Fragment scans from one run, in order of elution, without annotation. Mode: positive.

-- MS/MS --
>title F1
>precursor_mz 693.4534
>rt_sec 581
# mass,Height
137.048,0.17
198.076,0.12
227.124,0.12
283.014,0.12
307.175,0.15
311.300,0.13
331.250,0.16
341.744,0.14
346.194,0.11
349.204,0.15
351.179,0.13
362.190,0.12
409.247,0.13
409.284,0.13
437.241,0.13
461.322,0.12
468.411,0.13
483.362,0.12
506.332,0.11
519.381,0.11
549.475,0.16
562.406,0.12
576.891,0.13
607.406,0.11
621.489,0.12
629.418,0.11
631.339,0.12
633.384,0.13
636.444,0.12
689.208,0.15
690.435,0.12
690.498,0.24
691.461,0.34
691.507,0.68
691.619,0.17
693.451,1.00

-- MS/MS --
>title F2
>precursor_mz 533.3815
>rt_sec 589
# mass,Height
107.971,0.12
143.103,0.11
172.108,0.13
183.050,0.09
190.869,0.10
191.113,0.11
195.105,0.25
197.092,0.11
201.882,0.11
211.091,0.11
244.083,0.16
251.130,0.12
263.008,0.12
274.798,0.09
282.279,0.15
325.813,0.14
336.794,0.15
339.292,0.18
341.190,0.10
341.818,0.10
348.892,0.08
363.788,0.09
381.803,0.11
415.808,0.12
419.350,0.09
426.783,0.13
428.806,0.09
442.807,0.11
489.808,0.09
514.340,0.09
530.835,0.09
531.317,0.12
531.338,0.15
531.353,0.14
531.365,0.16
533.381,1.00

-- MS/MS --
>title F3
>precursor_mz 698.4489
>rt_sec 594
# mass,Height
87.044,0.29
88.048,0.14
90.974,0.13
109.108,0.11
115.076,0.12
117.113,0.17
145.084,0.13
164.012,0.12
173.132,0.13
175.133,0.11
185.113,0.14
190.905,0.12
200.126,0.14
204.131,0.13
229.139,0.14
261.168,0.11
265.263,0.15
301.194,0.16
313.196,0.12
321.222,0.14
339.291,0.21
364.262,0.21
397.296,0.14
436.280,0.13
447.697,0.13
453.360,0.11
465.400,0.12
487.326,0.13
519.333,0.13
561.527,0.18
591.356,0.28
613.427,0.15
630.985,0.14
646.493,0.14
669.443,0.14
698.448,1.00

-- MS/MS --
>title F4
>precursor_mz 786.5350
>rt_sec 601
# mass,Height
124.089,0.09
160.142,0.09
175.135,0.10
184.072,1.00
185.121,0.12
186.126,0.14
200.121,0.12
202.164,0.10
203.129,0.10
215.142,0.13
217.179,0.10
233.172,0.23
234.176,0.09
244.170,0.09
258.169,0.10
367.323,0.10
371.246,0.09
377.245,0.10
389.243,0.11
447.849,0.09
542.253,0.11
600.502,0.15
603.533,0.15
604.533,0.21
605.543,0.31
649.772,0.11
680.676,0.10
705.422,0.09
724.484,0.11
769.560,0.17
772.392,0.10
782.569,0.29
783.577,0.15
784.043,0.10
784.581,0.14
786.537,0.46

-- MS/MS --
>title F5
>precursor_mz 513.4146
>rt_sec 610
# mass,Height
228.234,0.06
242.846,0.09
255.290,0.06
280.908,0.08
283.165,0.09
283.281,0.06
286.812,0.05
289.099,0.08
298.884,0.05
310.837,0.07
313.116,0.05
314.214,0.06
326.133,0.09
336.802,0.05
354.817,0.10
363.793,0.08
381.800,0.06
397.173,0.07
408.783,0.13
412.382,0.06
414.808,0.05
415.808,0.06
416.413,0.08
426.812,0.05
445.279,0.08
447.370,0.11
450.457,0.12
453.792,0.05
454.305,0.08
469.315,0.07
470.315,0.06
471.803,0.06
510.704,0.05
511.382,0.05
511.432,0.08
513.415,1.00

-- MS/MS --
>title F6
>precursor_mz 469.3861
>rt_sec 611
# mass,Height
107.082,0.09
134.023,0.09
135.001,0.05
140.898,0.09
162.995,0.08
167.135,0.07
175.033,0.07
181.081,0.09
191.111,0.07
203.107,0.08
215.133,0.12
224.993,0.10
231.755,0.08
252.878,0.07
255.140,0.09
264.845,0.08
265.150,0.09
268.312,0.07
280.212,0.12
287.108,0.06
308.937,0.08
321.244,0.06
345.148,0.08
361.793,0.06
363.390,0.10
409.315,0.11
415.248,0.06
426.331,0.06
427.296,0.09
434.302,0.07
463.378,0.06
466.533,0.12
467.216,0.06
467.251,0.13
467.817,0.12
469.386,1.00

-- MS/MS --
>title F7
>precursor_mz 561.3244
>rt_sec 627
# mass,Height
132.863,0.15
184.891,0.13
222.866,0.10
233.997,0.12
255.156,0.08
262.830,0.10
268.816,0.13
271.116,0.11
282.278,0.27
299.307,0.10
348.190,0.07
348.791,0.09
369.276,0.13
445.240,0.09
447.705,0.12
452.031,0.12
457.279,0.11
458.129,0.12
493.011,0.10
503.304,0.10
503.349,0.09
514.443,0.07
515.314,0.10
516.325,0.12
517.246,0.08
524.369,0.07
552.952,0.11
559.381,1.00
559.443,0.19
559.518,0.46
561.321,0.65

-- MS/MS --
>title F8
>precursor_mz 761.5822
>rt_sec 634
# mass,Height
95.086,0.06
146.983,0.06
147.066,0.07
149.044,0.07
168.198,0.06
184.038,0.05
184.073,1.00
185.076,0.12
215.179,0.05
216.953,0.07
225.044,0.05
226.950,0.05
239.091,0.05
281.050,0.10
284.819,0.06
286.014,0.05
299.064,0.11
301.059,0.08
342.770,0.05
346.971,0.05
355.074,0.06
356.072,0.05
429.083,0.08
430.090,0.06
504.089,0.06
505.106,0.05
530.582,0.05
530.981,0.05
553.008,0.06
565.791,0.05
577.549,0.05
617.214,0.05
673.501,0.05
698.465,0.05
734.473,0.05
757.547,0.07

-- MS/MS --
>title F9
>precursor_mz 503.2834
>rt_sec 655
# mass,Height
90.974,0.05
107.969,0.08
133.993,0.08
151.073,0.09
162.052,0.08
176.071,0.06
177.125,0.12
181.124,0.09
187.228,0.05
189.110,0.09
193.161,0.09
228.922,0.07
284.812,0.05
285.810,0.10
292.186,0.10
334.976,0.05
341.201,0.07
359.211,0.06
365.227,0.06
371.157,0.08
399.227,0.15
399.259,0.05
416.501,0.06
437.182,0.08
437.236,0.06
444.356,0.07
455.309,0.05
457.282,0.29
458.279,0.06
459.237,0.04
481.284,0.06
483.288,0.08
497.950,0.04
501.380,0.16
501.422,0.06
503.281,1.00

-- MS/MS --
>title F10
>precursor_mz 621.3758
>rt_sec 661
# mass,Height
104.996,0.13
158.997,0.15
184.887,0.13
203.067,0.14
209.071,0.13
211.096,0.12
226.947,0.21
239.133,0.12
247.205,0.14
263.200,0.28
264.270,0.11
282.283,0.18
284.165,0.10
284.299,0.12
296.001,0.11
303.825,0.14
313.180,1.00
314.181,0.29
315.176,0.14
321.144,0.18
340.980,0.10
414.973,0.15
546.962,0.12
553.388,0.77
554.394,0.25
559.873,0.10
561.294,0.11
565.248,0.10
575.402,0.15
605.243,0.10
615.862,0.14
619.285,0.13
619.366,0.97
619.428,0.24
619.460,0.18
621.373,0.13

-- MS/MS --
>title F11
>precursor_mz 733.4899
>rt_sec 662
# mass,Height
77.956,0.09
87.041,0.10
97.068,0.10
104.104,0.10
115.080,0.14
157.123,0.10
184.073,1.00
184.105,0.10
186.125,0.13
200.115,0.13
203.134,0.10
206.135,0.11
215.149,0.21
235.159,0.18
258.169,0.12
279.188,0.09
293.213,0.09
293.864,0.10
356.740,0.09
373.021,0.09
384.336,0.09
417.264,0.10
438.983,0.11
472.347,0.10
475.047,0.10
488.432,0.09
498.935,0.09
531.348,0.09
553.394,0.15
628.008,0.09
648.426,0.10
652.989,0.12
690.905,0.11
730.500,0.09
731.521,0.18
733.494,0.48

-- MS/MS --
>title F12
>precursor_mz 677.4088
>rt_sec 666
# mass,Height
87.043,0.14
106.965,0.13
107.969,0.14
135.001,0.10
148.087,0.13
158.963,0.12
189.055,0.10
216.924,0.10
217.074,0.11
217.930,0.10
226.873,0.14
264.267,0.21
269.828,0.11
321.127,0.11
322.143,0.14
342.852,0.10
346.798,0.11
366.356,0.11
380.841,0.10
392.005,0.12
399.777,0.14
405.020,0.10
409.220,0.11
423.276,0.12
430.913,0.11
475.299,0.13
486.331,0.11
505.355,0.12
510.835,0.15
545.876,0.10
546.861,0.12
553.387,0.18
565.391,0.14
617.547,0.12
661.414,0.10
677.412,1.00

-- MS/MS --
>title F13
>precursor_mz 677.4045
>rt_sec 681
# mass,Height
117.095,0.13
121.062,0.11
184.882,0.09
189.109,0.13
216.921,0.18
218.920,0.11
247.207,0.10
251.126,0.12
254.822,0.10
255.162,0.09
335.219,0.10
344.771,0.11
367.128,0.10
371.155,0.10
421.211,0.11
453.172,0.12
458.844,0.11
459.926,0.12
473.284,0.10
487.307,0.09
495.264,0.17
509.360,0.14
523.422,0.11
542.437,0.09
607.385,0.09
607.518,0.12
622.062,0.11
626.577,0.10
631.423,0.11
631.483,0.09
663.452,0.14
674.502,0.09
674.617,0.09
675.436,0.11
675.524,0.12
677.408,1.00

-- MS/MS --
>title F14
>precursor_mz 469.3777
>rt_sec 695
# mass,Height
95.082,0.31
104.976,0.43
197.097,0.34
203.104,0.28
212.059,0.21
217.102,0.23
257.945,0.35
274.135,0.16
284.862,0.23
286.118,0.36
287.151,0.19
288.169,0.18
295.091,0.21
297.075,0.18
313.956,0.20
314.971,0.16
339.110,0.17
347.200,0.31
399.191,0.33
413.297,0.29
425.247,0.17
425.289,0.17
466.521,0.18
467.403,0.21
469.380,1.00

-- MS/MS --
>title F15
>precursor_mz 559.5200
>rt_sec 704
# mass,Height
96.925,0.10
133.086,0.06
162.912,0.08
176.972,0.07
184.888,0.08
189.152,0.06
192.030,0.09
200.946,0.08
216.924,0.08
217.927,0.07
217.971,0.06
223.883,0.09
226.955,0.11
227.062,0.08
230.979,0.06
252.883,0.08
258.905,0.06
279.142,0.08
284.991,0.07
298.027,0.08
325.241,0.06
337.098,0.07
338.966,0.07
354.178,0.06
355.223,0.07
362.184,0.07
369.992,0.07
388.859,0.09
394.825,0.06
418.977,0.06
435.784,0.08
437.022,0.07
459.289,0.07
516.987,0.06
557.443,0.09
559.525,1.00

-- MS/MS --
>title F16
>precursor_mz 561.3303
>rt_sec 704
# mass,Height
88.113,0.13
126.967,0.11
150.017,0.10
151.981,0.08
162.050,0.08
168.077,0.10
184.981,0.10
189.018,0.09
222.980,0.09
226.954,0.11
243.159,0.09
243.290,0.10
275.234,0.09
276.912,0.08
328.083,0.12
330.854,0.10
336.978,0.09
349.190,0.12
363.289,0.10
367.854,0.09
425.131,0.09
425.816,0.09
428.301,0.10
432.967,0.12
443.298,0.10
457.270,0.18
491.144,0.11
500.239,0.10
513.386,0.11
515.317,0.20
516.377,0.09
521.821,0.10
559.382,0.67
559.519,1.00
559.590,0.14
561.330,0.47

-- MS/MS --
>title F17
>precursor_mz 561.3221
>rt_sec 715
# mass,Height
80.950,0.16
84.046,0.25
90.977,0.21
120.983,0.17
124.048,0.17
158.965,0.12
162.987,0.16
164.890,0.18
184.895,0.13
189.010,0.20
190.913,0.18
196.130,0.12
215.039,0.18
226.950,0.23
241.987,0.25
256.975,0.15
265.132,0.13
278.914,0.15
282.270,0.14
282.815,0.14
348.259,0.13
351.941,0.13
357.073,0.20
359.225,0.13
380.032,0.13
382.998,0.12
503.342,0.15
513.364,0.16
515.314,0.33
530.635,0.12
533.193,0.12
538.457,0.19
559.378,0.47
559.462,0.16
559.511,0.58
561.323,1.00

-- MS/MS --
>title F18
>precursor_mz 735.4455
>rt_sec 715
# mass,Height
176.060,0.10
184.072,1.00
185.077,0.11
215.138,0.11
216.918,0.10
226.950,0.33
234.912,0.09
248.872,0.09
249.968,0.08
252.874,0.13
261.960,0.08
292.950,0.10
301.942,0.09
304.916,0.11
310.846,0.11
315.186,0.11
322.208,0.10
332.850,0.08
392.242,0.10
392.845,0.10
400.748,0.14
405.305,0.10
411.040,0.09
422.966,0.14
430.906,0.09
435.042,0.10
452.947,0.21
485.026,0.08
488.069,0.08
493.071,0.11
592.979,0.12
618.901,0.10
625.372,0.11
662.330,0.08
731.569,0.09
735.447,0.44

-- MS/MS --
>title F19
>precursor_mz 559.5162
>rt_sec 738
# mass,Height
90.976,0.17
120.988,0.12
167.045,0.11
167.094,0.13
177.014,0.13
184.980,0.13
200.951,0.12
213.875,0.15
216.921,0.17
226.891,0.12
226.947,0.22
232.919,0.15
243.859,0.13
254.978,0.14
275.859,0.15
280.847,0.14
284.816,0.13
286.314,0.14
298.990,0.14
318.102,0.12
335.882,0.13
408.109,0.13
421.334,0.11
443.321,0.12
457.385,0.13
472.373,0.11
499.006,0.13
501.166,0.13
508.298,0.14
511.512,0.12
512.232,0.11
513.834,0.13
515.312,0.40
516.314,0.19
517.464,0.11
559.512,1.00

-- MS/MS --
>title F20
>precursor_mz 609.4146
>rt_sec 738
# mass,Height
112.894,0.15
140.976,0.12
158.962,0.10
166.129,0.10
185.018,0.11
188.984,0.09
216.922,0.11
216.944,0.09
226.962,0.15
242.288,0.12
252.866,0.11
271.008,0.10
272.968,0.09
280.248,0.09
299.052,0.11
300.305,0.13
307.007,0.09
310.308,0.13
326.995,0.10
329.166,0.12
334.845,0.10
336.922,0.09
336.965,0.11
369.212,0.11
373.167,0.09
397.311,0.13
404.971,0.14
406.954,0.11
469.991,0.10
541.291,0.11
546.553,0.09
551.621,0.09
588.390,0.11
603.596,0.09
607.308,0.11
609.414,1.00

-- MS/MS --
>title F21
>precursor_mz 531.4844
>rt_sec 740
# mass,Height
77.060,0.10
90.979,0.15
120.008,0.17
158.963,0.43
176.902,0.09
181.099,0.13
185.889,0.13
187.043,0.09
187.988,0.15
189.046,0.15
190.907,0.10
204.986,0.09
213.006,0.09
226.948,0.22
227.957,0.11
242.272,0.16
308.814,0.11
327.821,0.09
336.806,0.09
337.151,0.11
339.158,0.12
345.247,0.11
346.312,0.13
352.812,0.11
381.808,0.11
386.806,0.10
393.244,0.15
397.196,0.13
401.259,0.10
420.282,0.14
442.823,0.10
445.206,0.09
503.785,0.15
507.827,0.12
529.309,0.11
531.484,1.00

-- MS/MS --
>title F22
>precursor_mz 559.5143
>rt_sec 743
# mass,Height
110.071,0.14
134.087,0.16
135.005,0.12
150.994,0.09
158.961,0.13
162.997,0.13
170.960,0.12
174.991,0.15
180.116,0.11
218.931,0.12
226.950,0.44
251.162,0.15
252.869,0.09
253.068,0.11
258.763,0.12
276.953,0.14
299.155,0.11
305.251,0.19
310.973,0.10
322.974,0.12
334.969,0.10
342.211,0.09
354.891,0.10
359.215,0.10
372.257,0.10
385.279,0.12
418.036,0.13
420.490,0.13
429.144,0.09
515.313,0.09
516.316,0.13
517.319,0.12
536.353,0.14
557.223,0.16
557.419,0.16
559.515,1.00

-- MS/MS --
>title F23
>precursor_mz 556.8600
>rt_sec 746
# mass,Height
106.961,0.40
125.132,0.36
135.005,0.41
162.045,0.35
203.133,0.43
215.159,0.39
216.919,0.64
218.919,1.00
226.953,0.78
231.054,0.39
242.289,0.36
271.285,0.41
273.965,0.43
281.298,0.40
284.910,0.36
286.089,0.49
287.196,0.33
299.304,0.38
318.173,0.33
320.870,0.36
342.911,0.37
343.003,0.34
419.196,0.41
421.225,0.45
454.996,0.37
466.675,0.45
472.231,0.43
480.513,0.46
491.182,0.35
493.220,0.49
509.501,0.42
510.388,0.53
531.353,0.47
534.437,0.36
551.673,0.34
553.350,0.41

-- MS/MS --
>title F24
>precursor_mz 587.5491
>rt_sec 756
# mass,Height
90.977,0.17
111.041,0.15
131.071,0.13
134.021,0.12
148.981,0.14
149.131,0.14
158.964,0.26
165.090,0.15
184.887,0.15
199.098,0.14
216.921,0.19
218.923,0.16
226.952,0.26
241.036,0.17
244.847,0.11
249.027,0.11
255.026,0.10
279.011,0.11
282.301,0.12
286.805,0.13
289.903,0.12
298.983,0.11
302.835,0.11
303.143,0.11
306.882,0.11
334.910,0.10
342.770,0.15
350.974,0.11
352.965,0.13
358.740,0.10
395.024,0.13
404.959,0.22
446.192,0.11
519.727,0.11
585.546,0.10
587.548,1.00

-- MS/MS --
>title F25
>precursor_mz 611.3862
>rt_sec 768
# mass,Height
87.042,0.13
95.100,0.14
158.964,0.14
210.883,0.12
221.091,0.14
223.093,0.12
226.957,0.13
232.983,0.12
239.098,0.28
240.103,0.12
242.930,0.14
253.873,0.11
285.007,0.17
292.224,0.12
299.068,0.15
299.308,0.13
300.061,0.17
301.309,0.12
304.149,0.11
324.208,0.14
328.233,0.15
328.330,0.12
342.043,0.13
355.071,1.00
356.070,0.39
357.066,0.26
367.335,0.14
372.113,0.12
410.864,0.13
415.030,0.17
416.080,0.19
480.984,0.12
483.057,0.16
516.977,0.12
609.393,0.16
611.382,0.29

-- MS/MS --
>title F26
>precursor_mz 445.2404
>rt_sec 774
# mass,Height
90.974,0.20
107.082,0.19
107.965,0.15
151.068,0.13
172.074,0.18
176.063,0.09
181.949,0.15
183.060,0.10
184.886,0.12
195.161,0.16
206.895,0.10
210.993,0.10
232.964,0.10
245.075,0.12
251.247,0.14
258.997,0.14
260.959,0.13
276.091,0.09
282.279,0.11
285.128,0.10
291.036,0.11
299.152,0.08
311.118,0.13
313.204,0.11
334.980,0.10
341.196,0.22
341.278,0.20
375.256,0.12
399.239,0.51
400.242,0.21
400.957,0.12
443.232,0.12
443.325,0.12
443.426,0.21
445.237,1.00

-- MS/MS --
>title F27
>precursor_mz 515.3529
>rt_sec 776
# mass,Height
88.074,0.09
90.976,0.10
107.964,0.14
119.958,0.09
124.084,0.09
143.017,0.15
158.960,0.07
172.980,0.08
175.036,0.11
184.888,0.08
204.981,0.08
242.848,0.05
242.923,0.07
246.817,0.05
252.878,0.08
255.051,0.09
256.256,0.08
269.035,0.07
283.271,0.09
306.885,0.07
312.047,0.12
318.779,0.07
320.079,0.05
336.797,0.06
445.055,0.06
456.994,0.07
457.355,0.07
469.310,0.09
469.353,0.08
471.906,0.10
512.510,0.07
513.267,0.07
513.423,0.20
513.514,0.07
515.353,1.00

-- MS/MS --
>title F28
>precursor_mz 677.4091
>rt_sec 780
# mass,Height
117.089,0.11
188.231,0.08
247.121,0.13
253.721,0.10
267.164,0.13
278.193,0.06
306.257,0.10
309.189,0.13
382.232,0.10
415.197,0.12
495.271,0.11
495.307,0.12
537.398,0.31
538.394,0.32
538.475,0.11
539.403,0.29
539.532,0.14
540.407,0.08
544.823,0.06
545.013,0.09
547.875,0.11
548.359,0.10
577.437,0.09
585.389,0.07
589.397,0.16
594.893,0.10
615.499,0.11
617.325,0.12
631.427,0.10
670.083,0.07
673.494,0.10
674.103,0.10
674.578,0.13
674.640,0.09
675.476,0.06
677.409,1.00

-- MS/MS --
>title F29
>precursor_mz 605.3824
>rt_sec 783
# mass,Height
87.036,0.06
87.063,0.15
87.076,0.07
87.095,0.05
227.121,0.06
314.820,0.07
329.115,0.08
352.391,0.12
412.971,0.06
529.598,0.05
537.026,0.05
537.256,0.05
537.392,1.00
537.441,0.10
538.400,0.28
538.498,0.07
539.405,0.07
540.398,0.07
541.559,0.07
547.385,0.10
563.373,0.06
564.959,0.10
574.167,0.14
587.432,0.12
600.177,0.06
603.205,0.10
603.278,0.08
603.312,0.12
603.408,0.78
603.512,0.10
605.389,0.20

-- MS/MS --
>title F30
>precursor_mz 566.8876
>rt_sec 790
# mass,Height
60.948,0.05
79.062,0.11
90.976,0.11
110.922,0.08
118.979,0.10
158.964,0.20
162.055,0.09
184.891,0.09
202.903,0.08
218.922,0.09
226.953,1.00
229.862,0.08
230.009,0.09
230.990,0.06
252.876,0.09
282.274,0.09
282.298,0.08
283.281,0.18
284.299,0.06
294.140,0.07
294.933,0.09
296.908,0.07
298.966,0.07
299.310,0.07
310.306,0.17
327.405,0.08
334.034,0.06
362.924,0.21
364.904,0.05
371.169,0.06
372.246,0.08
454.842,0.08
459.790,0.06
538.524,0.08
565.276,0.06
565.375,0.07

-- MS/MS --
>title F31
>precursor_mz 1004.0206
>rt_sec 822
# mass,Height
93.077,0.12
140.066,0.12
149.936,0.08
163.002,0.10
251.076,0.12
262.927,0.13
263.995,0.12
290.927,0.10
304.949,0.09
308.933,0.11
312.194,0.14
316.908,0.08
318.946,0.11
332.706,0.11
339.960,0.11
340.877,0.09
390.981,0.12
415.977,0.10
505.813,0.10
578.806,0.10
855.662,0.09
869.182,0.11
883.499,0.12
885.810,0.10
902.925,0.09
905.896,0.09
922.008,0.08
943.989,1.00
944.987,0.21
945.036,0.13
945.717,0.11
945.997,0.15
946.609,0.08
946.972,0.11
950.558,0.08
959.817,0.09

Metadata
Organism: Mus musculus
Acquired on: maXis
Study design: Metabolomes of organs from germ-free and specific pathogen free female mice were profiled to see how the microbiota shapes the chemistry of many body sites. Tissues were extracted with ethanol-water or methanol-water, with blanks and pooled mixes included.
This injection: sex: female; genotype: specific pathogen free; health: healthy; extract: ethanol-water (9:1); method: extraction ethanol-water (9:1); C18 positive ESI
Study: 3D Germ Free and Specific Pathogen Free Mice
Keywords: mouse
